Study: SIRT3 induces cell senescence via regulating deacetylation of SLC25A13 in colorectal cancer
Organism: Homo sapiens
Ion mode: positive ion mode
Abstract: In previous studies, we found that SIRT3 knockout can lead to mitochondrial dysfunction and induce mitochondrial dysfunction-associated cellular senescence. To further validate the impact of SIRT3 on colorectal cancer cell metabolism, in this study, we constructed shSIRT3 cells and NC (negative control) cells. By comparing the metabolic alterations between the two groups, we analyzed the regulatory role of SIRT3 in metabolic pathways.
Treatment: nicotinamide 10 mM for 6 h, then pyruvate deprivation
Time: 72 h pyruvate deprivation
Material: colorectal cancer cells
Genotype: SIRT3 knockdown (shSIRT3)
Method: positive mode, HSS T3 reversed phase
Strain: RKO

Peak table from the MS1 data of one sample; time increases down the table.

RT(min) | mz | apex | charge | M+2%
1.30 | 199.9896 | 1.1e6 | - | -
1.30 | 383.8429 | 1.1e6 | - | -
1.30 | 506.6235 | 1.1e6 | - | -
1.30 | 104.1005 | 1.0e6 | - | -
1.30 | 436.7329 | 9.3e5 | - | -
1.30 | 374.7806 | 8.9e5 | - | -
1.30 | 104.0991 | 8.3e5 | - | -
1.30 | 154.0467 | 8.1e5 | - | -
1.30 | 432.7387 | 8.0e5 | - | -
1.31 | 180.0024 | 5.8e6 | - | -
1.31 | 132.0650 | 5.6e6 | - | -
1.31 | 221.9869 | 5.5e6 | - | -
1.31 | 145.0488 | 4.5e6 | - | -
1.31 | 216.0621 | 3.1e6 | - | -
1.31 | 337.9034 | 2.9e6 | - | -
1.31 | 158.0207 | 2.8e6 | - | -
1.31 | 339.9004 | 2.8e6 | - | -
1.31 | 305.0679 | 2.6e6 | - | -
1.31 | 341.9451 | 2.5e6 | - | -
1.31 | 338.0487 | 2.3e6 | - | -
1.31 | 223.9839 | 1.8e6 | - | -
1.31 | 305.9475 | 1.6e6 | - | -
1.31 | 363.9267 | 1.4e6 | - | -
1.31 | 237.9607 | 1.2e6 | - | -
1.31 | 296.0493 | 1.1e6 | - | -
1.31 | 221.0236 | 9.0e5 | - | -
1.31 | 399.9033 | 8.3e5 | - | -
1.31 | 343.9421 | 8.2e5 | - | -
1.33 | 271.9634 | 3.5e6 | - | -
1.33 | 126.0215 | 2.9e6 | - | -
1.33 | 207.9972 | 2.5e6 | - | -
1.33 | 296.0643 | 2.2e6 | - | -
1.33 | 403.9448 | 1.9e6 | - | -
1.33 | 230.0624 | 1.9e6 | - | -
1.33 | 383.1139 | 1.8e6 | - | -
1.33 | 190.0701 | 1.8e6 | - | -
1.33 | 208.0805 | 1.6e6 | - | -
1.33 | 261.0099 | 1.4e6 | - | -
1.33 | 131.0527 | 1.4e6 | - | -
1.33 | 400.0487 | 1.3e6 | - | -
1.33 | 126.0542 | 1.2e6 | - | -
1.33 | 263.0723 | 1.2e6 | - | -
1.33 | 318.9682 | 1.1e6 | - | -
1.33 | 229.9790 | 1.1e6 | - | -
1.33 | 273.9604 | 1.0e6 | - | -
1.33 | 326.0124 | 9.9e5 | - | -
1.33 | 329.9217 | 9.0e5 | - | -
1.33 | 299.9605 | 8.4e5 | - | -
1.33 | 287.9373 | 7.5e5 | - | -
1.33 | 320.9649 | 7.0e5 | - | -
1.33 | 297.9660 | 6.3e5 | - | -
1.34 | 333.9632 | 4.4e6 | - | -
1.34 | 289.9996 | 4.2e6 | - | -
1.34 | 323.0097 | 3.2e6 | - | -
1.34 | 431.9397 | 2.3e6 | - | -
1.34 | 186.0155 | 2.2e6 | - | -
1.34 | 249.9817 | 2.0e6 | - | -
1.34 | 269.0382 | 1.9e6 | - | -
1.34 | 409.9578 | 1.7e6 | - | -
1.34 | 247.0564 | 1.5e6 | - | -
1.34 | 453.9216 | 1.5e6 | - | -
1.34 | 327.9552 | 1.3e6 | - | -
1.34 | 391.9215 | 1.3e6 | - | -
1.34 | 291.0200 | 1.1e6 | - | -
1.34 | 425.9267 | 8.9e5 | - | -
1.34 | 380.9679 | 8.5e5 | - | -
1.34 | 261.0357 | 7.2e5 | - | -
1.34 | 234.0239 | 6.9e5 | - | -
1.34 | 108.0113 | 6.5e5 | - | -
1.34 | 461.9031 | 4.4e5 | - | -
1.36 | 382.8637 | 4.3e6 | - | -
1.36 | 104.0706 | 3.2e6 | - | -
1.36 | 240.9237 | 2.3e6 | - | -
1.36 | 153.0750 | 2.0e6 | - | -
1.36 | 191.0307 | 1.7e6 | - | -
1.36 | 283.0174 | 1.7e6 | - | -
1.36 | 212.0420 | 1.6e6 | - | -
1.36 | 219.0464 | 1.1e6 | - | -
1.36 | 302.0619 | 1.1e6 | - | -
1.36 | 360.8817 | 9.7e5 | - | -
1.36 | 398.8373 | 9.5e5 | - | -
1.36 | 295.0149 | 7.3e5 | - | -
1.36 | 346.0253 | 6.8e5 | - | -
1.36 | 244.8949 | 6.4e5 | - | -
1.36 | 249.0358 | 6.2e5 | - | -
1.36 | 436.7803 | 5.2e5 | - | -
1.36 | 440.8217 | 4.6e5 | - | -
1.36 | 163.0593 | 4.1e5 | - | -
1.37 | 233.0620 | 3.3e6 | - | -
1.37 | 320.8638 | 3.0e6 | - | -
1.37 | 278.8793 | 2.5e6 | - | -
1.37 | 166.0525 | 2.2e6 | - | -
1.37 | 176.9915 | 2.2e6 | - | -
1.37 | 284.8872 | 2.0e6 | - | -
1.37 | 324.0437 | 2.0e6 | - | -
1.37 | 155.0096 | 1.7e6 | - | -
1.37 | 404.8453 | 1.4e6 | - | -
1.37 | 116.9945 | 1.4e6 | - | -
1.37 | 502.8219 | 1.2e6 | - | -
1.37 | 196.9602 | 1.1e6 | - | -
1.37 | 284.0515 | 9.8e5 | - | -
1.37 | 100.9884 | 9.0e5 | - | -
1.37 | 198.9733 | 8.3e5 | - | -
1.37 | 313.0277 | 8.1e5 | - | -
1.37 | 98.9878 | 7.9e5 | - | -
1.37 | 358.8194 | 6.9e5 | - | -
1.37 | 300.8610 | 6.8e5 | - | -
1.37 | 348.1036 | 6.6e5 | - | -
1.37 | 438.7774 | 5.4e5 | - | -
1.37 | 91.0391 | 5.3e5 | - | -
1.37 | 128.1065 | 4.8e5 | - | -
1.37 | 196.8770 | 4.2e5 | - | -
1.37 | 402.8009 | 4.0e5 | - | -
1.37 | 170.0803 | 3.7e5 | - | -
1.38 | 253.0070 | 2.8e6 | - | -
1.38 | 112.9997 | 2.2e6 | - | -
1.38 | 87.0804 | 2.1e6 | - | -
1.38 | 342.8456 | 2.1e6 | - | -
1.38 | 195.0017 | 1.9e6 | - | -
1.38 | 124.0389 | 1.4e6 | - | -
1.38 | 216.9838 | 1.1e6 | - | -
1.38 | 322.8607 | 1.0e6 | - | -
1.38 | 101.0233 | 9.4e5 | - | -
1.38 | 274.8377 | 8.4e5 | - | -
1.38 | 354.0540 | 7.8e5 | - | -
1.38 | 378.8219 | 7.6e5 | - | -
1.38 | 336.8375 | 7.2e5 | - | -
1.38 | 116.1071 | 5.3e5 | - | -
1.38 | 119.0850 | 5.2e5 | - | -
1.38 | 298.8167 | 4.9e5 | - | -
1.38 | 335.0095 | 4.9e5 | - | -
1.38 | 276.8350 | 4.7e5 | - | -
1.38 | 129.1269 | 4.4e5 | - | -
1.38 | 213.0148 | 4.1e5 | - | -
1.40 | 114.0659 | 5.9e6 | - | -
1.40 | 260.0517 | 3.2e6 | - | -
1.40 | 189.0151 | 2.5e6 | - | -
1.40 | 190.9707 | 2.0e6 | - | -
1.40 | 86.0966 | 1.7e6 | - | -
1.40 | 168.9888 | 1.3e6 | - | -
1.40 | 274.9888 | 1.3e6 | - | -
1.40 | 212.9525 | 1.2e6 | - | -
1.40 | 332.0723 | 1.1e6 | - | -
1.40 | 144.1012 | 1.1e6 | - | -
1.40 | 256.9784 | 9.1e5 | - | -
1.40 | 140.9941 | 6.8e5 | - | -
1.40 | 117.0908 | 5.6e5 | - | -
1.40 | 221.1525 | 3.8e5 | - | -
1.41 | 252.1064 | 5.5e6 | - | -
1.41 | 354.0750 | 4.8e6 | - | -
1.41 | 93.0547 | 3.7e6 | - | -
1.41 | 234.0960 | 2.3e6 | - | -
1.41 | 412.0335 | 1.6e6 | - | -
1.41 | 365.1033 | 1.4e6 | - | -
1.41 | 114.0731 | 8.7e5 | - | -
1.41 | 234.9965 | 7.9e5 | - | -
1.41 | 305.2457 | 3.5e5 | - | -
1.43 | 138.0543 | 5.4e6 | - | -
1.43 | 186.0752 | 4.4e6 | - | -
1.43 | 140.0812 | 3.9e6 | - | -
1.43 | 222.0960 | 3.8e6 | - | -
1.43 | 200.0519 | 3.3e6 | - | -
1.43 | 274.0896 | 3.2e6 | - | -
1.43 | 192.0856 | 3.0e6 | - | -
1.43 | 348.0679 | 2.9e6 | - | -
1.43 | 280.1011 | 2.9e6 | - | -
1.43 | 97.0284 | 2.7e6 | - | -
1.43 | 266.1077 | 2.2e6 | - | -
1.43 | 188.1748 | 1.9e6 | - | -
1.43 | 174.0753 | 1.9e6 | - | -
1.43 | 200.1748 | 1.8e6 | - | -
1.43 | 96.0445 | 1.8e6 | - | -
1.43 | 222.0338 | 1.6e6 | - | -
1.43 | 257.0729 | 1.6e6 | - | -
1.43 | 81.0450 | 1.4e6 | - | -
1.43 | 214.0674 | 7.3e5 | - | -
1.43 | 142.0493 | 5.8e5 | - | -
1.43 | 159.0626 | 4.4e5 | - | -
1.43 | 148.0385 | 4.0e5 | - | -
1.44 | 224.1269 | 6.0e6 | - | -
1.44 | 346.0390 | 5.2e6 | - | -
1.44 | 132.0703 | 5.1e6 | - | -
1.44 | 170.0318 | 4.4e6 | - | -
1.44 | 282.1179 | 4.1e6 | - | -
1.44 | 176.0397 | 3.8e6 | - | -
1.44 | 144.0648 | 3.5e6 | - | -
1.44 | 269.0728 | 3.5e6 | - | -
1.44 | 162.0753 | 3.4e6 | - | -
1.44 | 217.0671 | 3.2e6 | - | -
1.44 | 369.0049 | 3.0e6 | - | -
1.44 | 128.0701 | 2.5e6 | - | -
1.44 | 426.9887 | 2.3e6 | - | -
1.44 | 132.0652 | 1.9e6 | - | -
1.44 | 141.0651 | 1.7e6 | - | -
1.44 | 126.0545 | 1.7e6 | - | -
1.44 | 160.0338 | 1.6e6 | - | -
1.44 | 98.0601 | 1.6e6 | - | -
1.44 | 302.0360 | 1.5e6 | - | -
1.44 | 232.2006 | 1.5e6 | - | -
1.44 | 150.9970 | 1.5e6 | - | -
1.44 | 260.1954 | 1.2e6 | - | -
1.44 | 167.0919 | 1.1e6 | - | -
1.44 | 289.0391 | 1.1e6 | - | -
1.44 | 160.0595 | 1.1e6 | - | -
1.44 | 282.0473 | 1.1e6 | - | -
1.44 | 168.0648 | 1.1e6 | - | -
1.44 | 155.0808 | 9.4e5 | - | -
1.44 | 151.0472 | 8.7e5 | - | -
1.44 | 82.0735 | 4.0e5 | - | -
1.46 | 731.9891 | 1.6e6 | - | -
1.46 | 793.9881 | 1.6e6 | - | -
1.46 | 189.1225 | 1.2e6 | - | -
1.46 | 126.0658 | 1.1e6 | - | -
1.46 | 154.0968 | 9.7e5 | - | -
1.46 | 90.9768 | 8.0e5 | - | -
1.46 | 158.1168 | 6.7e5 | - | -
1.46 | 139.1111 | 5.8e5 | - | -
1.47 | 101.0032 | 4.7e6 | - | -
1.47 | 223.0331 | 3.3e6 | - | -
1.47 | 192.9604 | 3.1e6 | - | -
1.47 | 178.9918 | 2.3e6 | - | -
1.47 | 157.0100 | 2.2e6 | - | -
1.47 | 216.9217 | 1.9e6 | - | -
1.47 | 200.9736 | 1.3e6 | - | -
1.47 | 218.9186 | 8.3e5 | - | -
1.47 | 258.9319 | 6.9e5 | - | -
1.47 | 322.8093 | 6.8e5 | - | -
1.47 | 129.1382 | 4.9e5 | - | -
1.48 | 206.8929 | 3.0e6 | - | -
1.48 | 208.8900 | 2.1e6 | - | -
1.48 | 201.0513 | 1.7e6 | - | -
1.48 | 428.6974 | 1.0e6 | - | -
1.48 | 433.0066 | 9.9e5 | - | -
1.48 | 222.8668 | 8.6e5 | - | -
1.48 | 112.8955 | 7.7e5 | - | -
1.48 | 422.0153 | 6.9e5 | - | -
1.48 | 224.8639 | 5.7e5 | - | -
1.48 | 202.0701 | 4.6e5 | - | -
1.50 | 254.8224 | 5.8e6 | - | -
1.50 | 138.9058 | 5.6e6 | - | -
1.50 | 701.0830 | 3.1e6 | 1 | -
1.50 | 316.7747 | 2.2e6 | - | -
1.50 | 272.7933 | 2.0e6 | - | -
1.50 | 202.1792 | 2.0e6 | - | -
1.50 | 430.6944 | 1.9e6 | - | -
1.50 | 374.7331 | 1.8e6 | - | -
1.50 | 723.0648 | 1.6e6 | 1 | -
1.50 | 274.7904 | 1.3e6 | - | -
1.50 | 799.0596 | 1.2e6 | - | -
1.50 | 388.7098 | 9.4e5 | - | -
1.50 | 434.6885 | 9.4e5 | - | -
1.50 | 446.6683 | 9.0e5 | - | -
1.50 | 390.7070 | 8.7e5 | - | -
1.50 | 458.7148 | 8.7e5 | - | -
1.50 | 821.0409 | 8.5e5 | - | -
1.50 | 781.0228 | 7.2e5 | - | -
1.50 | 436.7331 | 6.2e5 | - | -
1.50 | 608.5631 | 5.9e5 | - | -
1.50 | 450.6628 | 5.9e5 | - | -
1.50 | 444.6710 | 5.8e5 | - | -
1.50 | 382.7649 | 5.6e5 | - | -
1.50 | 332.7960 | 4.5e5 | - | -
1.50 | 266.8482 | 4.2e5 | - | -
1.50 | 105.0729 | 4.0e5 | - | -
1.50 | 840.9788 | 3.8e5 | - | -
1.50 | 610.5598 | 3.8e5 | - | -
1.50 | 632.5896 | 3.8e5 | - | -
1.50 | 784.4337 | 3.6e5 | - | -
1.51 | 162.0494 | 4.6e6 | - | -
1.51 | 308.0800 | 4.1e6 | 2 | -
1.51 | 198.8612 | 2.9e6 | - | -
1.51 | 432.6914 | 2.0e6 | - | -
1.51 | 220.0077 | 1.9e6 | - | -
1.51 | 492.6470 | 1.0e6 | - | -
1.51 | 282.0076 | 8.6e5 | - | -
1.51 | 330.0926 | 8.2e5 | - | -
1.51 | 548.6080 | 7.9e5 | - | -
1.51 | 277.9661 | 6.0e5 | - | -
1.51 | 504.6265 | 5.8e5 | - | -
1.51 | 550.6051 | 5.8e5 | - | -
1.51 | 156.0415 | 5.6e5 | - | -
1.51 | 178.0578 | 5.2e5 | - | -
1.51 | 414.7333 | 5.2e5 | - | -
1.51 | 264.8511 | 4.7e5 | - | -
1.51 | 782.4380 | 4.6e5 | - | -
1.51 | 843.0230 | 4.3e5 | - | -
1.51 | 470.6947 | 4.3e5 | - | -
1.51 | 508.6211 | 3.8e5 | - | -
1.51 | 532.6473 | 3.6e5 | - | -
1.51 | 780.4412 | 3.5e5 | - | -
1.51 | 564.5818 | 3.5e5 | - | -
1.53 | 156.0761 | 4.2e6 | 1 | -
1.53 | 314.7776 | 3.3e6 | - | -
1.53 | 258.8165 | 3.2e6 | - | -
1.53 | 372.7360 | 2.5e6 | - | -
1.53 | 270.7962 | 1.6e6 | - | -
1.53 | 370.7392 | 1.4e6 | - | -
1.53 | 330.7516 | 1.1e6 | - | -
1.53 | 219.0255 | 1.1e6 | - | -
1.53 | 490.6496 | 1.1e6 | - | -
1.53 | 200.8582 | 1.1e6 | - | -
1.53 | 488.6526 | 9.5e5 | - | -
1.53 | 448.6656 | 9.3e5 | - | -
1.53 | 260.8135 | 9.0e5 | - | -
1.53 | 296.8195 | 8.8e5 | - | -
1.53 | 434.7359 | 8.8e5 | - | -
1.53 | 376.7302 | 8.2e5 | - | -
1.53 | 402.0063 | 8.1e5 | - | -
1.53 | 606.5659 | 7.0e5 | - | -
1.53 | 212.8380 | 6.8e5 | - | -
1.53 | 546.6107 | 6.7e5 | - | -
1.53 | 328.7545 | 6.4e5 | - | -
1.53 | 572.6343 | 5.9e5 | - | -
1.53 | 386.7129 | 5.6e5 | - | -
1.53 | 354.7779 | 5.6e5 | - | -
1.53 | 352.0753 | 4.5e5 | - | -
1.53 | 392.7042 | 4.2e5 | - | -
1.53 | 106.1113 | 3.9e5 | - | -
1.54 | 175.1182 | 4.3e6 | 1 | -
1.54 | 140.9029 | 3.8e6 | - | -
1.54 | 312.7806 | 1.9e6 | - | -
1.54 | 456.7178 | 1.3e6 | - | -
1.54 | 252.9447 | 1.1e6 | - | -
1.54 | 192.0316 | 7.4e5 | - | -
1.54 | 142.9000 | 7.3e5 | - | -
1.54 | 332.7487 | 7.2e5 | - | -
1.54 | 318.7719 | 6.7e5 | - | -
1.54 | 516.6732 | 6.6e5 | - | -
1.54 | 214.8350 | 6.4e5 | - | -
1.54 | 310.9031 | 6.1e5 | - | -
1.54 | 574.6313 | 5.8e5 | - | -
1.54 | 378.7747 | 5.5e5 | - | -
1.54 | 512.6791 | 4.4e5 | - | -
1.54 | 474.6889 | 4.2e5 | - | -
1.54 | 530.6501 | 4.1e5 | - | -
1.54 | 285.9157 | 4.0e5 | - | -
1.54 | 146.0264 | 3.9e5 | - | -
1.54 | 187.0569 | 3.5e5 | - | -
1.54 | 570.6378 | 3.5e5 | - | -
1.55 | 208.9812 | 2.9e6 | - | -
1.55 | 230.9630 | 2.2e6 | - | -
1.55 | 340.8011 | 1.5e6 | - | -
1.55 | 260.8610 | 1.3e6 | - | -
1.55 | 168.0760 | 8.3e5 | - | -
1.55 | 514.6762 | 7.7e5 | - | -
1.55 | 374.7806 | 7.5e5 | - | -
1.55 | 276.8351 | 5.2e5 | - | -
1.55 | 342.7982 | 5.0e5 | - | -
1.55 | 400.7563 | 4.9e5 | - | -
1.55 | 436.7805 | 4.8e5 | - | -
1.55 | 182.0415 | 4.2e5 | - | -
1.55 | 320.8164 | 3.8e5 | - | -
1.55 | 194.1167 | 3.5e5 | - | -
1.57 | 258.8640 | 2.1e6 | - | -
1.57 | 454.7207 | 7.8e5 | - | -
1.57 | 128.0314 | 6.2e5 | - | -
1.57 | 432.7389 | 5.3e5 | - | -
1.57 | 334.7932 | 4.6e5 | - | -
1.57 | 139.0859 | 4.4e5 | - | -
1.57 | 350.9210 | 3.8e5 | - | -
1.58 | 164.0286 | 2.1e6 | - | -
1.58 | 185.9894 | 1.4e6 | - | -
1.58 | 207.9712 | 9.3e5 | - | -
1.58 | 431.9933 | 8.0e5 | - | -
1.58 | 155.0420 | 6.1e5 | - | -
1.58 | 105.1040 | 5.6e5 | - | -
1.58 | 518.7179 | 4.9e5 | - | -
1.58 | 460.7593 | 3.9e5 | - | -
1.60 | 352.0530 | 3.5e6 | 1 | -
1.60 | 374.0345 | 2.5e6 | - | -
1.60 | 320.8638 | 1.7e6 | - | -
1.60 | 150.0131 | 1.1e6 | - | -
1.60 | 493.9933 | 7.2e5 | - | -
1.60 | 346.0455 | 5.5e5 | - | -
1.60 | 336.8376 | 4.3e5 | - | -
1.60 | 344.8425 | 4.2e5 | - | -
1.60 | 178.0078 | 4.0e5 | - | -
1.60 | 489.9518 | 3.7e5 | - | -
1.61 | 164.0075 | 1.5e6 | - | -
1.61 | 134.0442 | 8.4e5 | - | -
1.61 | 472.0114 | 8.3e5 | - | -
1.61 | 400.8039 | 6.5e5 | - | -
1.61 | 305.9474 | 6.1e5 | - | -
1.61 | 368.0271 | 5.1e5 | - | -
1.61 | 185.0759 | 4.9e5 | - | -
1.61 | 260.0257 | 3.9e5 | - | -
1.61 | 177.0239 | 3.5e5 | - | -
1.63 | 169.9850 | 8.0e5 | - | -
1.63 | 133.0603 | 5.0e5 | - | -
1.63 | 148.0031 | 4.9e5 | - | -
1.63 | 156.0260 | 4.8e5 | - | -
1.63 | 172.9762 | 4.4e5 | - | -
1.63 | 496.7356 | 3.8e5 | - | -
1.64 | 126.0545 | 1.5e6 | - | -
1.64 | 238.0438 | 5.8e5 | - | -
1.64 | 360.0451 | 5.8e5 | - | -
1.64 | 216.0621 | 5.7e5 | - | -
1.64 | 438.7774 | 4.0e5 | - | -
1.66 | 450.0296 | 7.8e5 | - | -
1.66 | 322.8607 | 6.2e5 | - | -
